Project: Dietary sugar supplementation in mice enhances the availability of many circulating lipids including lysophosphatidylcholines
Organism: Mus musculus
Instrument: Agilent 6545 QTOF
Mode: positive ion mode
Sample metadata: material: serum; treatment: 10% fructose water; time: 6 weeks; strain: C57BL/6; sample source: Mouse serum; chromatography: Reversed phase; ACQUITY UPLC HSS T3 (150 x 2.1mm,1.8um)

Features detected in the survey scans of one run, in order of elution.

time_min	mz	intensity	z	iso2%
9.28	491.9	4.5e2	-	-
9.28	679.5	3.5e2	-	-
9.31	484.4	3.3e2	-	-
9.32	431.2	4.3e2	-	-
9.33	748.8	6.2e2	-	-
9.36	920.7	5.3e2	-	-
9.36	456.8	2.8e2	-	-
9.37	257.3	3.4e2	-	-
9.38	848.5	3.4e2	-	-
9.39	469.4	8.2e2	-	-
9.39	716.4	3.7e2	-	-
9.42	792.8	6.9e2	-	-
9.43	430.4	1.1e3	-	-
9.45	236.9	4.2e2	-	-
9.46	430.4	1.7e3	1	-
9.46	175.1	5.4e2	-	-
9.46	193.2	5.3e2	-	-
9.46	1144.7	4.1e2	-	-
9.47	228.2	1.5e3	-	-
9.47	487.4	1.2e3	1	-
9.47	474.4	9.8e2	-	-
9.47	424.3	7.0e2	-	-
9.47	198.2	3.7e2	-	-
9.47	221.2	4.5e2	-	-
9.48	408.3	1.7e3	1	-
9.48	250.2	5.2e2	-	-
9.48	244.2	3.5e2	-	-
9.48	266.2	3.4e2	-	-
9.49	211.2	6.0e2	-	-
9.50	876.7	6.9e2	-	-
9.50	704.5	3.4e2	-	-
9.51	540.3	9.3e2	1	-
9.51	792.8	5.3e2	-	-
9.51	554.3	4.9e2	-	-
9.52	610.8	3.4e2	-	-
9.52	453.2	6.3e2	-	-
9.54	748.8	6.2e2	-	-
9.58	724.4	8.3e2	1	-
9.58	738.5	4.6e2	-	-
9.59	423.3	3.2e2	-	-
9.61	832.6	8.5e2	1	-
9.62	1144.7	2.9e2	-	-
9.65	716.4	2.9e2	-	-
9.66	748.8	5.0e2	-	-
9.67	423.3	3.4e2	-	-
9.67	660.5	3.3e2	-	-
9.68	214.9	3.2e2	-	-
9.69	788.6	4.3e2	-	-
9.70	681.5	4.9e2	-	-
9.71	748.8	7.2e2	-	-
9.71	257.3	4.5e2	-	-
9.71	892.5	3.4e2	-	-
9.71	632.8	3.1e2	-	-
9.72	788.6	8.0e2	-	-
9.73	448.4	6.4e2	-	-
9.74	748.8	5.6e2	-	-
9.75	453.2	4.6e2	-	-
9.75	214.9	2.9e2	-	-
9.76	789.6	4.6e2	-	-
9.76	554.3	3.5e2	-	-
9.77	748.8	6.4e2	-	-
9.78	660.4	4.2e2	-	-
9.78	716.4	3.3e2	-	-
9.78	408.3	3.1e2	-	-
9.79	540.3	6.2e2	-	-
9.80	924.8	3.1e2	-	-
9.80	632.8	3.1e2	-	-
9.81	655.3	7.0e2	-	-
9.81	724.4	1.9e3	1	-
9.81	738.4	1.4e3	1	-
9.81	637.3	5.2e2	-	-
9.82	659.3	7.3e2	-	-
9.83	654.3	1.9e3	-	-
9.83	892.5	4.0e2	-	-
9.83	836.8	3.9e2	-	-
9.85	792.8	7.2e2	-	-
9.85	748.8	5.4e2	-	-
9.86	638.0	3.4e2	-	-
9.88	744.6	7.6e2	1	-
9.91	1122.7	3.4e2	-	-
9.91	214.9	3.1e2	-	-
9.93	638.8	8.2e2	-	-
9.93	610.8	3.9e2	-	-
9.96	792.8	6.7e2	-	-
9.98	528.4	3.1e2	-	-
10.00	700.6	7.8e2	1	-
10.00	616.0	4.1e2	-	-
10.00	408.3	2.8e2	-	-
10.00	703.5	4.4e2	-	-
10.00	638.0	3.3e2	-	-
10.01	748.8	4.7e2	-	-
10.03	716.4	3.8e2	-	-
10.05	836.8	5.0e2	-	-
10.06	682.7	3.3e2	-	-
10.07	484.4	3.8e2	-	-
10.08	748.8	5.9e2	-	-
10.09	660.0	3.2e2	-	-
10.10	725.5	3.2e2	-	-
10.10	672.4	2.8e2	-	-
10.10	682.0	2.8e2	-	-
10.12	791.6	5.4e2	-	-
10.13	214.9	3.9e2	-	-
10.14	656.5	7.2e2	-	-
10.15	792.1	3.9e2	-	-
10.15	572.4	3.5e2	-	-
10.16	682.7	3.0e2	-	-
10.17	431.3	7.5e2	-	-
10.18	228.2	4.5e2	-	-
10.18	864.5	3.2e2	-	-
10.19	280.3	1.7e3	1	-
10.19	770.8	8.3e2	-	-
10.19	409.3	5.4e2	-	-
10.19	338.3	2.8e2	-	-
10.20	748.7	7.8e2	-	-
10.20	301.2	6.9e2	-	-
10.20	257.3	6.2e2	-	-
10.20	458.4	9.2e2	1	-
10.21	792.8	9.6e2	-	-
10.21	412.9	6.1e2	-	-
10.21	726.8	4.1e2	-	-
10.22	814.8	5.9e2	-	-
10.22	326.3	3.9e2	-	-
10.22	1122.7	3.5e2	-	-
10.23	594.8	1.7e3	-	-
10.23	770.8	1.0e3	-	-
10.23	214.9	6.3e2	-	-
10.23	769.5	6.2e2	-	-
10.23	770.1	5.7e2	-	-
10.23	808.8	3.5e2	-	-
10.23	1320.7	3.1e2	-	-
10.24	616.8	1.3e3	-	-
10.24	430.4	9.6e2	1	-
10.24	968.8	6.5e2	-	-
10.24	302.2	6.2e2	-	-
10.24	278.2	4.8e2	-	-
10.24	390.9	2.9e2	-	-
10.25	408.3	1.2e3	-	-
10.25	748.8	7.7e2	-	-
10.25	924.8	5.1e2	-	-
10.25	610.8	4.9e2	-	-
10.25	1144.7	4.7e2	-	-
10.25	1012.7	4.2e2	-	-
10.25	588.8	3.2e2	-	-
10.25	306.3	1.1e3	-	-
10.25	990.7	5.2e2	-	-
10.25	265.3	4.8e2	-	-
10.25	279.2	3.4e2	-	-
10.25	266.2	3.3e2	-	-
10.25	1188.7	3.2e2	-	-
10.26	434.8	5.8e2	-	-
10.26	236.9	5.6e2	-	-
10.26	848.5	4.7e2	-	-
10.26	1166.7	3.7e2	-	-
10.28	523.3	3.6e2	-	-
10.29	632.8	4.1e2	-	-
10.30	484.4	4.5e2	-	-
10.30	747.5	1.0e3	-	-
10.30	748.0	8.6e2	-	-
10.30	563.6	6.2e2	-	-
10.30	654.8	2.8e2	-	-
10.31	565.6	4.5e2	-	-
10.31	892.5	3.8e2	-	-
10.31	1034.7	3.6e2	-	-
10.31	726.9	2.9e2	-	-
10.33	414.4	4.3e2	-	-
10.34	612.5	6.7e2	-	-
10.36	726.0	9.3e2	-	-
10.37	616.0	3.4e2	-	-
10.38	725.5	1.5e3	1	-
10.39	473.4	4.2e2	-	-
10.42	458.4	1.4e3	-	-
10.43	792.8	6.6e2	-	-
10.44	704.0	1.9e3	-	-
10.44	610.8	3.1e2	-	-
10.45	704.5	8.4e2	-	-
10.48	703.5	1.8e3	-	-
10.49	682.8	4.1e2	-	-
10.49	568.5	4.6e2	-	-
10.49	748.7	4.3e2	-	-
10.53	527.4	4.1e2	-	-
10.53	236.9	3.1e2	-	-
10.54	682.0	1.7e3	-	-
10.57	214.9	3.5e2	-	-
10.59	619.6	9.5e2	1	-
10.59	293.3	3.6e2	-	-
10.59	591.6	7.3e2	-	-
10.59	224.9	3.0e2	-	-
10.61	660.0	1.7e3	1	-
10.62	792.8	7.8e2	-	-
10.63	332.3	5.6e2	-	-
10.63	592.6	4.0e2	-	-
10.64	632.8	2.8e2	-	-
10.64	304.3	4.1e2	-	-
10.67	792.8	5.9e2	-	-
10.67	524.5	4.8e2	-	-
10.67	456.8	3.8e2	-	-
10.68	383.4	7.4e2	-	-
10.70	423.3	8.3e2	-	-
10.70	505.4	3.4e2	-	-
10.71	473.4	4.2e2	-	-
